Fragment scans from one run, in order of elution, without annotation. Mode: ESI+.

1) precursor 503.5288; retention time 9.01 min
m/z  abundance
501.5211  100
485.5163  87
503.5292  87
447.4921  47
469.7069  40
501.5134  33
111.1065  32
375.3113  32
251.1610  31
333.2455  31

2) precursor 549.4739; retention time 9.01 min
m/z  abundance
547.4963  100
547.5115  97
485.5142  81
492.6718  70
489.4369  63
192.1270  62
237.1602  62
446.3560  62
179.1682  61
265.1429  55

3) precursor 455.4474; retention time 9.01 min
m/z  abundance
153.0909  100
394.7801  19
109.1266  14
175.1571  14
172.1173  14
185.2021  13
207.1452  13
184.9314  12
247.1864  12
371.2695  12

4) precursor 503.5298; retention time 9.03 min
m/z  abundance
485.5197  100
501.4971  83
501.5254  67
503.5271  66
501.5085  62
416.5013  59
391.3006  49
349.3543  48
128.9815  46
486.5224  46

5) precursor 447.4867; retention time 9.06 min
m/z  abundance
445.4704  100
445.3945  54
445.3254  52
359.3370  43
180.0137  38
323.2959  37
333.3546  37
346.3622  36
293.2383  35
413.4774  34

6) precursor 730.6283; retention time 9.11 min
m/z  abundance
730.6359  100
477.4319  53
728.6933  35
727.6714  34
388.3380  30
361.3101  29
300.2168  28
239.8746  23
487.5338  21
614.6562  19

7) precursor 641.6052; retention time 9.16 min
m/z  abundance
477.4349  100
641.5999  42
335.2772  18
280.2213  17
397.3351  14
470.8943  14
405.8150  14
123.0738  14
334.3965  14
573.4881  13

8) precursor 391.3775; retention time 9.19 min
m/z  abundance
149.0582  100
389.3455  30
150.0630  16
122.0833  15
333.3618  11
137.1639  11
149.1354  11
237.1602  10
205.1740  10
121.0901  10

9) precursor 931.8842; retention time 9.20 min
m/z  abundance
477.4380  100
478.4424  46
560.5321  16
461.4480  15
793.6928  15
469.2670  13
175.1650  13
749.3456  13
459.4641  12
475.4117  12

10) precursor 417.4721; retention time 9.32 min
m/z  abundance
417.4684  100
415.3894  51
153.1140  28
149.0527  27
358.2800  26
170.1228  25
277.2395  25
159.0043  22
223.1594  22
333.2601  22

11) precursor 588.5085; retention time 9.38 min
m/z  abundance
585.5772  100
249.1693  99
586.6682  95
586.5715  93
529.5857  88
585.6291  85
531.5201  84
473.5216  82
586.6145  82
551.4812  77

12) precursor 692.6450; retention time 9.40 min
m/z  abundance
360.4116  100
692.6385  41
633.6032  10
610.6190  8
628.5912  6
363.3008  6
595.5073  6
185.2021  6
289.0037  5
689.7405  5

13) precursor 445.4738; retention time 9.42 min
m/z  abundance
123.1047  100
293.2020  55
387.3760  55
388.3820  53
147.1005  50
227.0176  48
178.2023  46
149.0843  45
326.8667  44
414.4209  44

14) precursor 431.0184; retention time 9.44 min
m/z  abundance
227.0041  100
159.0028  52
429.4564  39
429.3746  30
429.4288  21
228.0073  20
429.4447  20
394.2661  19
360.4116  19
147.1222  17

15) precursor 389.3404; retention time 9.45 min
m/z  abundance
195.0515  100
387.3250  80
331.2688  72
149.0551  71
344.3019  71
226.1218  70
242.1644  70
307.9814  67
163.1091  65
174.1260  65

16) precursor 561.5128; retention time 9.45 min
m/z  abundance
561.5056  100
559.5629  86
427.4230  47
293.3106  44
237.1706  43
111.1413  40
450.3642  38
449.3726  37
284.3559  36
491.4488  35

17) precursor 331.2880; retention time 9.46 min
m/z  abundance
331.2865  100
123.1069  31
207.1108  27
211.1290  27
269.1955  25
329.2759  25
247.1895  24
149.0916  22
107.9922  20
275.2512  20

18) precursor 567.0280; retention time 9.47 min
m/z  abundance
227.0061  100
520.7075  83
159.0002  59
253.1304  43
564.5049  38
565.4903  37
564.7493  35
563.5102  33
550.7149  32
96.1135  30

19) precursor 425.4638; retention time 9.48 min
m/z  abundance
425.4631  100
203.2306  11
109.1253  8
148.1501  8
309.2437  8
195.1377  8
160.0829  7
183.0818  7
267.1745  7
293.3622  7

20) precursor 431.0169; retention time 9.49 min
m/z  abundance
159.0043  100
227.0065  85
429.4759  73
429.4335  59
429.3873  45
252.9379  26
411.4521  25
177.1702  23
375.4154  20
181.0648  20

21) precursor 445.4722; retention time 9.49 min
m/z  abundance
445.4731  100
443.4239  48
181.1291  39
301.2835  34
265.2162  31
443.4611  30
113.0876  29
383.4333  28
108.0977  27
119.1181  27

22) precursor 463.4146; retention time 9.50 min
m/z  abundance
463.4177  100
403.3951  29
461.4033  29
461.3724  25
461.4464  25
303.3531  24
123.1495  24
461.3531  22
153.1460  21
242.3038  20

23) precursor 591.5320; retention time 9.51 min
m/z  abundance
591.5315  100
479.3752  27
589.6146  16
291.3033  16
285.1925  15
193.1603  14
588.6185  14
475.5385  13
213.1277  13
489.5365  13

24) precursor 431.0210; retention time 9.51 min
m/z  abundance
227.0065  100
429.4073  34
159.0017  31
429.3594  22
429.4361  16
429.4764  16
135.0854  15
285.2876  15
206.2438  15
331.2356  15

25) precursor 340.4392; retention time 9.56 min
m/z  abundance
116.1391  100
115.1074  81
105.0913  74
156.1783  74
114.1208  69
121.1342  69
207.1939  67
93.0858  66
153.1583  64
163.1828  64

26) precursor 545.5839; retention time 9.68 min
m/z  abundance
545.5898  100
543.5634  50
527.5765  48
457.5486  45
529.5842  23
333.3546  16
458.5560  15
221.1569  15
347.2629  14
528.5821  14

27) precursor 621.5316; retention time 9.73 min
m/z  abundance
619.5597  100
619.6031  75
619.5200  66
227.0045  63
395.3854  61
207.1853  52
537.5613  50
369.3122  49
253.9414  45
215.1771  44

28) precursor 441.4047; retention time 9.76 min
m/z  abundance
91.0774  100
127.1106  95
109.1243  89
299.2762  88
135.0794  81
161.0977  81
439.4020  81
439.3686  79
253.2033  75
276.2961  74

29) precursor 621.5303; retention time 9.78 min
m/z  abundance
619.5857  100
619.5400  89
618.7225  84
227.0033  82
216.9677  77
619.4938  62
508.7625  61
124.1502  60
179.1236  60
596.4586  57

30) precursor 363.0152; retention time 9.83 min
m/z  abundance
361.3498  100
361.3180  66
158.9998  46
361.2366  37
227.0047  18
275.2382  16
191.1096  16
261.2747  15
261.2039  15
194.1400  14

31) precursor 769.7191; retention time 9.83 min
m/z  abundance
227.0035  100
363.0048  81
431.0027  78
766.6649  38
701.6417  36
767.7375  35
389.3011  35
158.9989  34
519.4874  32
421.3609  29

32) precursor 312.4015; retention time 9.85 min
m/z  abundance
257.1887  100
272.1837  89
111.0648  85
252.1858  85
241.0802  72
268.3291  72
121.1317  69
110.1187  67
171.1467  67
151.1839  61

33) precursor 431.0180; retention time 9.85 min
m/z  abundance
158.9972  100
345.3564  47
429.3448  45
227.0028  42
429.3860  36
375.3380  33
373.4086  29
279.2144  27
429.4129  26
263.1473  25

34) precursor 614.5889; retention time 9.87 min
m/z  abundance
614.5882  100
502.4365  16
503.4427  11
612.5607  10
611.5676  9
612.6240  9
612.6749  8
612.6591  7
612.5068  6
611.6342  6

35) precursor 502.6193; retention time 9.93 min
m/z  abundance
373.3934  100
441.4369  97
107.1067  85
375.3170  84
252.9274  81
427.3531  73
205.1875  71
502.6123  71
123.0685  70
133.1423  67

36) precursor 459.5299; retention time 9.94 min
m/z  abundance
459.5332  100
401.4107  22
313.2740  20
457.5280  19
384.0255  13
223.1548  13
457.4953  13
373.4583  12
457.4484  12
317.2229  12

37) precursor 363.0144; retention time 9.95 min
m/z  abundance
159.0054  100
361.3139  83
361.3599  45
123.0739  34
128.1444  23
205.1316  23
268.2674  23
360.3621  22
361.2674  21
176.0864  21

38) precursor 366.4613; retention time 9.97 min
m/z  abundance
144.1728  100
172.2123  64
149.1670  61
135.1464  58
128.1404  57
109.1302  45
135.1672  39
136.1595  38
184.9541  38
209.1365  38

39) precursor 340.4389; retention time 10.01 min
m/z  abundance
130.1551  100
102.1132  62
228.2831  46
223.9660  40
186.2388  36
135.0392  35
149.1645  35
152.1549  35
283.1836  34
215.1829  33

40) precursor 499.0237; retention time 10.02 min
m/z  abundance
159.0012  100
227.0054  99
291.3008  65
496.9605  53
497.4573  52
496.4487  50
258.7472  39
228.0114  33
415.5076  31
203.1426  30

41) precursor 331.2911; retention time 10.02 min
m/z  abundance
331.2917  100
153.0549  25
219.0396  21
111.9054  19
185.1019  19
135.0785  18
234.1688  18
329.2611  18
233.1709  18
273.2142  16

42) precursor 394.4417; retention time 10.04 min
m/z  abundance
394.4416  100
134.1277  20
323.3343  19
375.2805  11
181.0300  10
176.0038  9
172.2124  8
111.1424  8
123.0738  8
109.0497  8

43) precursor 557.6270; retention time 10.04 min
m/z  abundance
557.6253  100
555.6016  30
227.0063  24
159.0018  17
555.5680  15
445.4547  12
461.4737  12
555.0212  12
497.5082  11
216.9794  11

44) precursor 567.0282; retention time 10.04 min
m/z  abundance
227.0054  100
363.0174  39
159.0064  26
295.0069  19
565.3614  16
564.7851  15
229.2032  15
306.2931  14
565.4896  14
535.6110  14

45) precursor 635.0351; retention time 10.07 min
m/z  abundance
227.0067  100
159.0000  20
157.1425  13
363.0102  12
632.6730  11
535.9519  11
533.5446  10
266.2123  10
435.3772  10
249.3064  10

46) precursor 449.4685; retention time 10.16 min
m/z  abundance
447.4039  100
449.4691  45
251.1389  15
263.2265  15
195.1433  13
337.3192  12
391.3547  11
357.7339  10
388.3126  10
351.1797  9

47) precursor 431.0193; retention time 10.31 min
m/z  abundance
158.9996  100
429.3938  28
181.1246  27
429.3398  26
373.3243  25
113.1522  22
345.2151  17
371.2429  17
264.2033  17
165.9260  16

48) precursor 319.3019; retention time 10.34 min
m/z  abundance
262.2391  100
304.1963  96
317.2615  96
165.1383  87
300.3308  87
193.1294  85
263.2328  85
261.1733  81
274.2483  81
160.9852  77

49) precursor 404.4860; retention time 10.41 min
m/z  abundance
176.0836  100
263.2259  98
402.3927  98
108.1052  95
121.0912  93
217.1701  92
262.2258  90
222.1734  85
319.2879  85
347.2243  85

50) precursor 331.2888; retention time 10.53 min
m/z  abundance
121.1214  100
277.2162  96
215.1938  94
127.1105  90
329.2937  88
135.1557  87
121.9977  85
171.1252  85
214.1847  85
197.1914  83

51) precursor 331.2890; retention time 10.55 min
m/z  abundance
184.1575  100
159.0084  92
155.1541  89
211.1522  89
329.2453  82
190.2085  80
256.8147  75
123.1142  70
273.2419  70
329.3247  70

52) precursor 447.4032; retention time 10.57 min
m/z  abundance
447.4079  100
445.3583  26
445.3995  24
159.0046  14
335.3112  12
359.3746  12
445.4471  12
187.1173  11
445.4824  11
202.1431  10

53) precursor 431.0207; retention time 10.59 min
m/z  abundance
159.0009  100
374.3287  42
429.4171  41
429.3205  38
429.4513  38
227.0090  36
306.2827  35
156.9828  28
235.1873  28
123.1467  26

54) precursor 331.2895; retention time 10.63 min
m/z  abundance
153.1639  100
304.2828  100
165.1216  98
169.1305  89
119.1037  87
123.1077  87
229.1613  76
233.1833  76
121.1237  67
275.1721  64

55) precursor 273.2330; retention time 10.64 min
m/z  abundance
116.0843  100
123.1100  87
132.1139  87
185.1562  87
147.1350  85
123.1366  81
170.1335  63
147.0312  56
85.0143  52
214.1881  29

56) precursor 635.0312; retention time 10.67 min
m/z  abundance
226.9974  100
158.9956  20
632.6569  14
225.1259  13
633.4992  10
264.1727  9
632.5462  9
620.7720  8
631.6799  8
495.6785  7

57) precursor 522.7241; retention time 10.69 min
m/z  abundance
520.6861  100
519.6829  25
413.4334  23
171.1365  23
299.1104  22
169.1198  21
109.1214  21
231.1037  21
151.1403  20
183.1109  20

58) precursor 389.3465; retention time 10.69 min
m/z  abundance
387.3228  100
331.2594  59
373.3129  56
281.1073  55
319.2848  43
155.1007  42
347.3015  42
387.2883  41
109.1194  40
249.1689  40

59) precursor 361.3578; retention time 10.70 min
m/z  abundance
158.9916  100
274.3143  56
197.0572  55
304.2615  54
243.2506  51
120.8501  47
122.1313  47
145.1303  47
302.2027  46
303.2053  46

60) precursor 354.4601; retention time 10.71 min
m/z  abundance
284.3504  100
96.1007  44
163.1488  40
102.1140  40
109.1193  37
310.8501  34
237.1907  33
298.3629  33
150.1209  32
235.1443  32

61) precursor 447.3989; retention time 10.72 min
m/z  abundance
445.4098  100
445.4530  60
445.3766  42
237.1525  40
179.0149  36
399.3294  31
333.3007  28
333.2680  26
444.8284  23
173.0103  22

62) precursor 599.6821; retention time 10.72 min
m/z  abundance
596.5053  100
597.5573  98
597.6386  95
445.3827  65
226.9895  61
181.1196  60
389.4130  59
487.5170  59
597.4516  59
543.5974  50

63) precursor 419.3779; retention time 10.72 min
m/z  abundance
417.3796  100
417.3262  70
349.2988  69
417.4194  65
107.1093  58
361.2662  58
417.3969  58
215.1599  55
205.1282  53
403.3235  52

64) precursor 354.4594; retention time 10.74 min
m/z  abundance
298.3649  100
252.2060  63
284.3432  61
176.8646  53
245.1565  53
112.1378  52
181.8761  51
125.0406  49
195.1779  48
111.0696  47

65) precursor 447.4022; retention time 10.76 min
m/z  abundance
445.4267  100
445.3648  68
445.4331  51
177.1196  43
399.3136  36
189.0208  34
359.3606  30
429.3848  30
195.1371  27
391.3563  27

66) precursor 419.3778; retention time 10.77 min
m/z  abundance
417.3742  100
417.3272  95
221.1897  43
224.1165  41
345.1951  41
329.2743  40
417.4671  40
261.2675  39
373.2762  39
179.1013  38

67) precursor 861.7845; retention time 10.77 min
m/z  abundance
494.6607  100
227.0031  42
577.5475  35
859.7855  35
215.1687  35
388.3303  34
495.6593  34
702.9916  28
575.5548  27
430.9867  25

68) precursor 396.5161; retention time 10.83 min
m/z  abundance
172.2110  100
173.2144  19
154.1978  13
186.2289  9
165.0928  6
141.0869  6
193.1271  6
109.1254  5
123.0682  5
96.0336  5

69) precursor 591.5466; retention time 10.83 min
m/z  abundance
589.5887  100
591.5513  52
588.6451  48
283.2553  40
589.5145  37
494.6797  33
391.3391  32
265.2415  29
135.1493  27
123.1445  26

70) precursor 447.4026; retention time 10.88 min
m/z  abundance
447.4019  100
445.4824  24
445.4346  18
445.3854  17
445.4460  11
225.1472  9
295.2369  9
169.0911  8
235.1965  8
259.0931  8

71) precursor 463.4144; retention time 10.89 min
m/z  abundance
463.4129  100
461.3933  54
461.4577  43
445.4020  21
161.1323  19
165.1286  16
377.3540  16
308.2715  16
321.2770  16
444.3105  15

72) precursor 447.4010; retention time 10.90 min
m/z  abundance
447.4054  100
445.4690  58
445.4417  25
445.3882  22
205.1791  17
399.3352  14
387.4091  14
123.0734  11
275.2256  11
360.3604  10

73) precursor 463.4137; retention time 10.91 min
m/z  abundance
463.4188  100
461.3944  23
461.4784  20
230.1507  11
275.2314  10
134.0668  10
153.0571  10
177.1755  10
237.1797  10
179.1122  9

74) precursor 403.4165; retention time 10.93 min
m/z  abundance
401.4175  100
313.2860  91
333.3671  86
401.2958  79
343.3220  76
155.1163  75
217.2251  64
260.2383  61
169.0457  59
273.2297  59

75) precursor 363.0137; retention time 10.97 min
m/z  abundance
361.3501  100
158.9983  49
361.3017  43
227.0055  20
303.2209  15
249.1682  13
191.1209  10
163.1064  9
305.2054  9
301.2474  9

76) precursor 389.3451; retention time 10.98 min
m/z  abundance
387.3690  100
387.3279  91
205.1357  68
271.2229  65
123.9898  61
331.2752  61
137.1267  59
167.0626  59
261.1980  59
179.0183  56

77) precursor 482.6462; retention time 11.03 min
m/z  abundance
480.6518  100
256.3082  13
279.1791  12
346.2869  11
480.4790  11
167.1101  11
220.8022  11
345.4133  11
123.1083  10
163.1061  10

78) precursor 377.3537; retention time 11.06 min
m/z  abundance
375.3307  100
320.2721  58
261.2483  55
377.3566  45
165.1328  42
320.3220  42
90.9948  36
307.2174  36
345.2667  35
375.2437  35

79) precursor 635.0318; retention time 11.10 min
m/z  abundance
226.9987  100
158.9943  21
633.3853  11
631.7001  10
363.0055  9
227.9966  9
633.2485  9
631.6042  8
632.7066  8
633.4939  8

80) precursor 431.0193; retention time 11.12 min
m/z  abundance
159.0002  100
227.0062  44
429.3911  29
373.3257  22
429.3542  20
208.1675  18
262.0598  17
279.2227  16
261.2011  15
371.3815  15

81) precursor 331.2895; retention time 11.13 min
m/z  abundance
331.2859  100
205.0518  11
233.2085  11
130.0405  11
221.0574  11
329.3555  10
195.1362  10
163.1408  9
273.1758  9
115.0958  9

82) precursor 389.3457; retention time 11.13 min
m/z  abundance
389.3410  100
149.0564  21
333.2429  19
179.0275  15
333.3482  10
226.1140  9
387.3153  9
238.2109  9
134.0015  9
95.1065  8

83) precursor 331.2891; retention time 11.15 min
m/z  abundance
252.8352  100
329.2863  100
162.1711  87
175.1612  78
189.1359  67
315.2372  67
275.2265  65
204.1500  63
217.1282  63
187.1157  59

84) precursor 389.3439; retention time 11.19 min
m/z  abundance
389.3394  100
387.3244  10
249.1718  9
205.1234  8
277.2404  8
319.2493  7
157.1627  6
186.0294  6
235.2206  6
329.2509  6

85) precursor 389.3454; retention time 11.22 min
m/z  abundance
389.3508  100
373.3341  14
303.2314  13
387.3250  12
295.2913  12
249.1707  11
329.2893  11
161.1718  10
293.2017  10
128.0892  10

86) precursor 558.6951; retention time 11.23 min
m/z  abundance
227.0093  100
216.9789  73
319.3076  67
159.0053  65
235.1975  62
555.4743  54
556.5485  54
556.5981  52
218.9828  49
419.4242  49

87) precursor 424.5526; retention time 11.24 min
m/z  abundance
172.2126  100
235.2018  64
137.0575  59
191.0762  54
359.3025  54
245.2182  53
376.3734  51
135.1510  48
141.0902  48
137.1367  47

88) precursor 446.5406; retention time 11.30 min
m/z  abundance
385.2957  100
300.9041  78
319.2330  77
205.1679  75
208.1495  75
405.4349  75
159.0011  74
387.3296  74
281.2914  72
388.3882  72

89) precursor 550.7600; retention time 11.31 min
m/z  abundance
548.7229  100
548.4219  82
548.5180  72
531.4816  70
335.2590  68
467.9171  67
123.1518  64
153.1590  64
181.1323  64
263.2685  64

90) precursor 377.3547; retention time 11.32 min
m/z  abundance
375.3347  100
359.3415  69
375.2984  65
317.2843  56
319.2692  54
207.1113  47
259.2342  42
109.0879  35
111.1201  35
173.0566  35

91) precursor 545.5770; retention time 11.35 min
m/z  abundance
543.6226  100
543.5618  98
298.9837  64
543.5143  51
543.4544  42
342.2982  38
133.1389  34
445.4640  33
375.2634  33
461.4664  33

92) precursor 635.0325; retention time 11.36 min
m/z  abundance
227.0079  100
363.0171  81
431.0242  44
632.2804  15
632.6893  13
111.1435  12
632.6177  12
632.9769  11
295.0187  11
333.2563  11

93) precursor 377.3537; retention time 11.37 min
m/z  abundance
375.3348  100
359.3583  35
192.1594  34
293.2051  34
321.2054  34
179.1114  32
293.2596  32
161.1264  31
212.2607  31
241.1180  30

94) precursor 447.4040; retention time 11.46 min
m/z  abundance
445.4073  100
445.4465  92
445.4832  79
445.3756  52
179.0335  42
377.3716  39
389.3004  39
193.1360  39
50.0153  33
430.4065  30

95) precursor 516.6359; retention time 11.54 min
m/z  abundance
514.5273  100
261.2193  95
514.5654  86
244.0116  81
514.6738  81
513.5416  78
348.2972  73
153.1010  71
417.4261  71
165.1409  70

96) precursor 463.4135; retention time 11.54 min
m/z  abundance
461.4079  100
461.4413  73
406.3439  59
461.4707  59
159.0088  51
401.4098  49
111.0763  39
195.1266  38
461.3953  38
331.3138  37

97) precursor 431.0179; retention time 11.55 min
m/z  abundance
227.0105  100
159.0054  82
429.4333  40
429.3900  19
228.0184  14
296.2594  13
415.4057  12
335.3451  10
272.9597  10
276.2515  10

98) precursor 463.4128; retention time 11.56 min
m/z  abundance
461.4034  100
461.4590  51
141.0914  49
279.1872  49
137.1659  48
423.3066  47
235.1816  46
389.2985  43
123.1226  42
237.1653  42

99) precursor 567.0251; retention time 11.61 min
m/z  abundance
227.0133  100
159.0062  35
564.5358  30
501.5889  17
563.5417  16
565.5053  15
563.5320  15
565.4659  14
111.1466  12
163.1941  12

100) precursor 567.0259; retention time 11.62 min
m/z  abundance
227.0130  100
159.0053  43
564.5385  20
564.4811  15
565.5147  13
564.6151  13
564.7629  12
563.5347  11
78.0991  9
293.2448  9

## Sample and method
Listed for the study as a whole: Acropora, Porites
Instrument: maXis
Preparation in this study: Tissue discs extracted in 70% methanol/30% water; Bruker maXis qTOF, water-acetonitrile gradient with 0.1% formic acid, 0.5 ml/min, positive mode data-dependent MS/MS.
Sample: setting: Malden island; extract: 70% methanol; transect sample: C; method: maXis qTOF positive mode; material: coral or algae tissue disc
Data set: Southern Line Islands Coral Interactions metabolome
